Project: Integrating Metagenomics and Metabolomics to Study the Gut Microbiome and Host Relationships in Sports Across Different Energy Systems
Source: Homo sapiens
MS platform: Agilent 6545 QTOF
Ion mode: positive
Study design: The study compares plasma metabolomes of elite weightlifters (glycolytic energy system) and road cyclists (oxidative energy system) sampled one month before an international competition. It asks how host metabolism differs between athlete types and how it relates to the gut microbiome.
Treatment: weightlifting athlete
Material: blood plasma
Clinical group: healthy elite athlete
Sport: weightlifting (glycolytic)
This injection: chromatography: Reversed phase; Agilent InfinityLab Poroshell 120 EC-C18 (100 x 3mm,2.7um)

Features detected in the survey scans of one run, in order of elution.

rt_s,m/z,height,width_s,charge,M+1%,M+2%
929,739.516,4.6e3,27,-,-,-
929,944.458,1.7e3,30,-,-,-
929,922.466,1.3e3,10,-,-,-
930,452.395,7.5e3,5,-,-,-
930,735.573,6.7e3,113,-,-,-
930,928.479,5.0e3,56,-,-,-
930,435.370,2.9e3,5,-,-,-
930,707.589,2.6e3,47,-,-,-
930,802.567,1.8e3,9,-,-,-
930,739.575,1.7e3,13,-,-,-
930,477.393,1.6e3,11,-,-,-
930,794.720,1.6e3,18,-,-,-
931,391.344,7.2e3,7,-,-,-
931,355.070,7.1e3,9,-,-,-
931,554.177,5.9e3,7,-,-,-
931,281.051,5.5e3,4,-,-,-
931,823.469,4.9e3,21,-,-,-
931,719.578,3.2e3,100,-,-,-
931,767.536,2.8e3,10,-,-,-
931,830.695,1.8e3,30,-,-,-
931,495.404,1.7e3,11,-,-,-
931,672.535,1.6e3,11,-,-,-
932,539.430,8.3e3,7,-,-,-
932,347.317,6.8e3,7,-,-,-
932,823.525,3.4e3,19,-,-,-
932,408.368,2.6e3,9,-,-,-
932,814.574,2.4e3,9,-,-,-
932,910.496,1.7e3,13,-,-,-
932,801.487,1.6e3,14,-,-,-
932,299.257,1.5e3,9,-,-,-
933,929.482,3.0e3,65,-,-,-
933,886.510,2.0e3,38,-,-,-
933,575.467,1.9e3,9,-,-,-
933,825.525,1.9e3,12,-,-,-
933,523.429,1.8e3,15,-,-,-
933,770.681,1.6e3,5,-,-,-
934,799.634,2.2e3,22,-,-,-
934,547.403,1.8e3,17,-,-,-
934,829.681,1.8e3,29,-,-,-
934,107.049,1.8e3,17,-,-,-
